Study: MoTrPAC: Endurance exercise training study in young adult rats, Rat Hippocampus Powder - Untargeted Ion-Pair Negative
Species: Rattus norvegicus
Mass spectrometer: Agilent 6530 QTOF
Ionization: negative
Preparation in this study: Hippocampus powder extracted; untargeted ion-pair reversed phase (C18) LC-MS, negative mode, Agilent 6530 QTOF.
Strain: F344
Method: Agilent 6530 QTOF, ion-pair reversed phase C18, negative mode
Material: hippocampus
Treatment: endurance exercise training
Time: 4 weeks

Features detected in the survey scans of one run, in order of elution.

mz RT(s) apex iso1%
1079.055 403 1.6e3 -
666.058 403 1.6e3 -
723.010 403 1.6e3 -
437.057 403 1.4e3 -
866.941 403 1.2e3 -
813.012 403 1.2e3 -
742.970 403 1.2e3 -
634.991 404 5.0e3 -
1091.002 404 4.6e3 68
656.973 404 4.1e3 -
1022.982 404 3.9e3 37
724.995 404 3.9e3 -
918.992 404 3.5e3 26
1038.948 404 2.8e3 33
940.973 404 2.6e3 29
440.992 404 2.4e3 -
1000.999 404 2.3e3 -
1119.001 404 2.2e3 -
570.954 404 2.1e3 -
1194.997 404 2.1e3 -
650.959 404 1.9e3 -
1044.966 404 1.9e3 -
491.055 404 1.8e3 -
1007.005 404 1.8e3 43
1075.036 404 1.8e3 -
1069.019 404 1.5e3 -
942.933 404 1.4e3 -
1130.957 404 1.4e3 -
398.939 404 1.3e3 -
1108.976 404 1.2e3 -
552.984 405 4.5e3 -
1016.967 405 3.4e3 29
752.993 405 3.3e3 24
746.977 405 3.2e3 -
822.970 405 2.4e3 -
574.966 405 1.8e3 -
948.946 405 1.7e3 -
1136.929 405 1.7e3 -
580.980 405 1.6e3 -
1188.978 405 1.5e3 -
341.005 405 1.5e3 -
768.957 405 1.4e3 -
936.966 405 1.3e3 -
1120.965 405 1.3e3 -
478.945 405 1.2e3 -
560.951 405 1.2e3 -
970.933 405 1.1e3 -
925.004 406 5.0e3 20
850.968 406 3.3e3 24
1112.987 406 3.0e3 -
672.941 406 2.5e3 -
844.954 406 2.4e3 -
946.988 406 2.2e3 -
350.976 406 1.8e3 -
471.000 406 1.8e3 -
1134.969 406 1.4e3 41
678.956 406 1.4e3 -
1142.941 406 1.3e3 -
1056.917 406 1.2e3 -
820.031 406 1.2e3 -
1132.975 406 1.2e3 -
1158.908 406 1.1e3 -
386.986 407 2.7e3 -
484.959 407 2.6e3 -
393.074 407 1.3e3 -
694.923 407 1.2e3 -
514.980 407 1.2e3 -
380.986 407 1.2e3 -
389.096 408 3.6e3 -
760.100 409 4.6e3 -
688.052 409 3.8e3 -
1039.097 409 3.7e3 -
770.062 409 3.7e3 -
1121.107 409 2.9e3 -
620.030 409 1.8e3 -
965.057 409 1.6e3 -
599.052 409 1.5e3 -
350.040 409 1.3e3 -
982.016 409 1.3e3 -
1017.117 410 4.4e3 -
1099.125 410 3.9e3 -
1023.131 410 3.8e3 -
995.134 410 3.8e3 72
1170.162 410 3.4e3 55
841.094 410 3.3e3 -
921.098 410 3.2e3 -
895.171 410 3.0e3 -
588.088 410 3.0e3 -
534.010 410 2.3e3 -
1196.150 410 1.9e3 -
843.092 410 1.8e3 -
679.105 410 1.5e3 -
1192.138 410 1.5e3 -
1182.187 410 1.5e3 -
1164.224 410 1.4e3 -
1194.139 410 1.4e3 -
1122.222 410 1.3e3 -
755.101 411 4.1e3 29
749.086 411 4.0e3 -
1130.205 411 3.7e3 -
986.189 411 2.9e3 55
1063.188 411 2.9e3 46
273.092 411 2.4e3 -
325.991 411 2.4e3 -
666.075 411 2.0e3 -
580.123 411 2.0e3 -
1148.181 411 1.8e3 -
1103.747 411 1.6e3 128
1194.251 411 1.5e3 -
1145.256 411 1.4e3 101
1192.754 411 1.1e3 -
1114.236 412 4.7e3 68
1160.292 412 3.9e3 107
1170.782 412 3.6e3 102
1181.769 412 2.2e3 106
1056.169 412 1.7e3 -
691.063 412 1.6e3 -
1093.257 412 1.5e3 73
1160.178 412 1.4e3 -
160.007 412 1.3e3 -
1179.266 412 1.2e3 111
1084.778 413 3.4e3 85
143.047 413 3.2e3 -
1122.772 413 3.2e3 125
920.245 413 2.3e3 -
741.041 413 1.8e3 -
1095.764 413 1.8e3 105
1096.124 413 1.7e3 -
659.124 413 1.7e3 -
508.102 413 1.6e3 -
1018.224 413 1.4e3 -
738.040 413 1.4e3 -
520.097 413 1.3e3 -
191.020 414 4.5e3 -
1073.787 414 4.3e3 99
1040.203 414 4.0e3 42
1133.763 414 2.6e3 112
1092.758 414 2.4e3 46
288.067 414 2.3e3 -
254.079 414 2.2e3 -
1190.253 414 2.1e3 81
667.080 414 2.0e3 -
129.020 414 1.6e3 -
739.041 414 1.6e3 73
477.079 414 1.4e3 -
1151.760 414 1.4e3 -
611.145 414 1.3e3 -
1133.212 414 1.3e3 -
941.130 415 3.7e3 36
1037.200 415 3.3e3 43
612.064 415 3.2e3 -
1140.772 415 2.0e3 99
407.004 415 1.8e3 -
128.036 415 1.8e3 -
1152.758 415 1.6e3 -
831.121 415 1.4e3 -
731.116 415 1.1e3 -
658.126 416 3.2e3 -
982.173 416 3.0e3 -
634.046 416 2.4e3 -
1070.179 416 2.3e3 59
1054.216 416 2.1e3 58
979.087 416 1.5e3 -
1110.142 416 1.5e3 -
1129.783 416 1.3e3 112
314.065 416 1.3e3 -
552.044 417 4.9e3 24
1092.168 417 3.3e3 -
329.061 417 2.7e3 -
803.053 417 1.6e3 -
585.982 417 1.5e3 -
1094.170 417 1.5e3 -
1132.120 417 1.4e3 99
915.049 417 1.3e3 -
456.018 418 4.1e3 -
1098.181 418 3.9e3 -
1031.988 418 3.5e3 39
730.113 418 3.1e3 -
785.083 418 3.1e3 -
210.911 418 2.9e3 -
680.002 418 2.8e3 -
875.091 418 2.6e3 -
936.198 418 2.4e3 33
753.182 418 2.3e3 -
448.113 418 2.3e3 -
1188.193 418 2.2e3 -
473.989 418 2.2e3 -
629.115 418 1.8e3 -
607.963 418 1.8e3 -
746.040 418 1.8e3 -
1114.151 418 1.7e3 -
805.139 418 1.7e3 -
957.098 418 1.6e3 -
498.057 418 1.6e3 -
475.985 418 1.5e3 -
719.956 418 1.4e3 -
695.088 418 1.4e3 -
1059.179 418 1.4e3 -
360.088 418 1.3e3 -
805.050 418 1.2e3 76
667.128 418 1.1e3 -
110.986 419 4.3e3 -
903.092 419 4.0e3 45
1015.086 419 3.5e3 40
672.003 419 3.3e3 -
316.097 419 2.3e3 -
919.058 419 2.2e3 -
1031.049 419 2.2e3 -
889.076 419 2.0e3 -
995.053 419 1.9e3 -
937.028 419 1.8e3 49
701.986 419 1.7e3 -
1009.067 419 1.7e3 -
861.077 419 1.5e3 -
807.061 419 1.5e3 -
963.113 419 1.4e3 -
791.098 419 1.4e3 -
1075.109 419 1.4e3 -
665.987 419 1.3e3 -
486.048 419 1.2e3 -
1136.128 419 1.1e3 -
558.077 420 3.9e3 -
446.098 420 3.5e3 38
819.995 420 2.9e3 -
1001.069 420 2.5e3 -
813.975 420 2.3e3 -
244.960 420 2.3e3 -
865.161 420 2.2e3 -
791.990 420 2.1e3 -
835.962 420 1.7e3 -
1113.061 420 1.6e3 -
887.143 420 1.4e3 -
933.936 420 1.4e3 -
1129.034 420 1.4e3 -
1135.044 420 1.3e3 -
1149.063 420 1.3e3 -
1067.909 420 1.2e3 -
1127.081 420 1.2e3 -
448.019 420 1.2e3 -
723.968 420 1.1e3 -
589.992 421 2.8e3 -
708.001 421 2.4e3 -
560.009 421 2.1e3 -
1037.071 421 1.9e3 -
805.980 421 1.8e3 -
953.972 421 1.4e3 -
596.902 421 1.3e3 -
416.973 421 1.2e3 -
550.948 421 1.1e3 -
841.980 421 1.1e3 -
917.976 421 1.1e3 -
799.957 421 1.1e3 -
911.944 421 1.1e3 -
378.935 422 2.3e3 -
178.885 422 1.9e3 -
356.953 422 1.9e3 -
804.048 422 1.8e3 -
947.954 422 1.8e3 -
484.911 422 1.7e3 -
135.031 422 1.4e3 -
608.955 422 1.4e3 -
618.886 422 1.3e3 -
692.053 422 1.3e3 -
939.958 422 1.2e3 -
610.888 422 1.1e3 -
550.112 423 3.1e3 -
490.928 423 2.2e3 -
364.917 423 1.2e3 -
506.892 423 1.2e3 -
1065.963 423 1.1e3 -
362.988 424 1.9e3 -
496.962 425 1.6e3 -
222.978 425 1.4e3 -
572.095 425 1.4e3 -
372.958 426 1.8e3 -
217.003 426 1.3e3 -
510.981 426 1.3e3 -
473.047 426 1.2e3 -
96.970 427 2.5e3 -
672.257 427 2.4e3 38
474.980 427 1.8e3 -
243.028 427 1.6e3 -
347.103 428 4.5e3 -
1032.193 428 1.7e3 -
991.162 428 1.5e3 -
459.031 428 1.3e3 -
1010.210 429 4.7e3 -
229.012 429 4.5e3 -
328.937 429 2.9e3 -
894.050 429 2.8e3 -
818.059 429 2.7e3 -
930.055 429 2.4e3 -
914.101 429 2.4e3 -
812.042 429 1.8e3 -
985.139 429 1.7e3 -
698.079 430 4.6e3 38
468.129 430 3.4e3 28
783.063 430 2.3e3 -
645.041 430 1.9e3 -
652.046 430 1.9e3 -
864.123 430 1.7e3 -
809.155 430 1.7e3 -
908.072 430 1.5e3 -
955.617 430 1.3e3 -
798.028 430 1.2e3 -
916.038 430 1.2e3 -
673.091 430 1.2e3 -
300.048 430 1.2e3 -
963.156 431 5.0e3 35
856.097 431 1.8e3 -
832.100 431 1.6e3 -
943.625 431 1.4e3 -
727.101 431 1.1e3 -
576.030 432 4.0e3 31
612.070 432 2.6e3 58
408.013 432 1.9e3 -
1131.235 432 1.5e3 -
730.088 432 1.4e3 -
319.043 432 1.4e3 -
902.090 432 1.2e3 -
1071.633 432 1.1e3 -
1015.639 433 4.3e3 100
638.025 433 3.8e3 27
601.079 433 3.6e3 52
1012.632 433 3.6e3 88
954.615 433 3.3e3 65
982.151 433 2.8e3 48
1064.627 433 2.2e3 83
880.033 433 1.4e3 -
1086.136 433 1.4e3 -
820.092 434 2.0e3 51
802.022 434 1.7e3 45
951.607 434 1.4e3 -
1023.622 434 1.4e3 108
962.596 434 1.3e3 71
726.041 435 2.2e3 33
952.137 435 1.8e3 -
766.088 435 1.5e3 -
196.028 435 1.2e3 -
802.036 435 1.2e3 -
603.048 436 2.1e3 -
508.108 436 2.1e3 -
823.629 436 1.9e3 -
826.107 436 1.5e3 40
270.932 436 1.2e3 -
1108.117 437 1.2e3 -
1105.111 438 2.5e3 -
1023.102 438 2.3e3 64
259.023 439 4.6e3 -
1029.113 439 2.6e3 51
1127.094 439 2.4e3 57
966.094 439 1.8e3 -
1064.069 439 1.7e3 -
420.017 439 1.5e3 -
552.064 439 1.4e3 -
519.052 440 3.4e3 -
426.030 440 2.3e3 -
404.047 440 2.1e3 -
927.106 440 1.8e3 -
566.104 440 1.7e3 -
629.129 440 1.6e3 -
604.056 441 3.8e3 33
667.078 441 2.9e3 25
508.031 441 1.8e3 -
407.024 441 1.5e3 -
702.024 441 1.1e3 -
502.015 442 2.4e3 -
344.026 442 1.9e3 -
346.297 442 1.5e3 -
949.089 442 1.2e3 -
445.007 442 1.2e3 -
626.034 442 1.1e3 -
520.995 443 2.0e3 -
299.008 443 1.1e3 -
421.972 443 1.1e3 -
173.010 444 2.7e3 -
358.947 444 1.4e3 -
527.009 444 1.3e3 -
505.000 445 3.1e3 -
587.004 445 2.1e3 -
516.959 445 1.2e3 -
498.982 446 1.6e3 -
700.118 446 1.4e3 -
552.064 448 2.3e3 -
982.012 448 1.1e3 -
511.018 449 2.0e3 -
103.004 449 1.8e3 -
574.045 449 1.4e3 -
481.004 450 2.8e3 -
1024.003 450 1.9e3 -
465.002 450 1.3e3 -
434.134 450 1.1e3 -
229.012 451 3.5e3 -
59.015 451 2.9e3 -
459.031 451 2.5e3 -
606.996 451 1.8e3 -
578.997 451 1.4e3 -
601.107 451 1.4e3 -
474.967 451 1.1e3 -
1052.952 451 1.1e3 -
